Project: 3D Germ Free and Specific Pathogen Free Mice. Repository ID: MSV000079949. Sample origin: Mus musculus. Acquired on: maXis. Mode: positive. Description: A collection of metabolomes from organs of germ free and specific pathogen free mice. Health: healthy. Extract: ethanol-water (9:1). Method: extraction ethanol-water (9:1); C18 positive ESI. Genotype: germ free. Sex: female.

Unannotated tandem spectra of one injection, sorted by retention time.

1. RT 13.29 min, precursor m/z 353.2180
moz = { 148.091, 230.141, 149.094, 124.094, 146.871, 231.146, 125.082, 86.939, 125.099, 145.990, 172.083, 219.013, 92.917, 163.978, 190.118, 271.175, 230.219, 254.141, 230.083, 145.079, 147.097, 351.364, 213.109, 268.068, 229.117, 309.101, 232.132, 209.073, 268.162 };
RelativeIntensity = { 999, 887, 238, 236, 160, 156, 148, 143, 143, 139, 135, 135, 131, 129, 129, 129, 124, 118, 116, 112, 107, 105, 101, 95, 86, 86, 82, 74, 63 };

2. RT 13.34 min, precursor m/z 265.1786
moz = { 165.117, 124.094, 166.116, 83.069, 108.066, 209.093, 98.990, 148.090, 144.056, 165.145, 190.109, 82.075, 235.091, 126.093, 123.080, 166.094, 167.056, 210.109, 207.125, 231.034, 125.095, 149.088, 118.972 };
RelativeIntensity = { 999, 414, 201, 162, 156, 144, 142, 124, 112, 108, 106, 102, 102, 99, 95, 95, 93, 85, 83, 83, 71, 69, 63 };

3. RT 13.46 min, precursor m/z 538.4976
moz = { 359.843, 458.241, 448.771, 454.949, 404.821, 321.107, 439.409, 536.879, 475.819, 451.509, 474.523, 519.501, 417.862, 401.878, 420.887, 448.670, 472.201, 174.884, 403.135, 483.726, 362.865, 167.957, 307.944, 422.344, 483.420, 433.297, 440.243, 340.799, 470.785, 161.975, 317.098, 516.732, 250.907, 250.940, 266.917, 284.879 };
RelativeIntensity = { 999, 952, 917, 905, 846, 834, 834, 799, 776, 752, 740, 740, 717, 705, 705, 705, 705, 658, 658, 658, 646, 635, 635, 635, 623, 599, 599, 587, 587, 576, 576, 564, 541, 541, 541, 541 };

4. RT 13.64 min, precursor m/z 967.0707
moz = { 922.008, 923.007, 874.839, 830.966, 682.533, 357.911, 83.096, 776.396, 295.870, 277.910, 316.893, 921.777, 879.708, 383.219, 922.122, 246.097, 706.768, 923.993, 869.538, 244.926, 263.889, 812.056, 266.907, 269.919, 823.585, 829.305, 878.606, 545.958, 202.911, 275.942, 820.188, 923.125, 131.931, 811.649, 811.841, 282.880 };
RelativeIntensity = { 999, 372, 188, 162, 150, 137, 135, 130, 119, 117, 115, 115, 111, 109, 107, 100, 100, 100, 98, 96, 96, 96, 94, 94, 94, 94, 94, 92, 90, 90, 90, 88, 87, 87, 87, 85 };
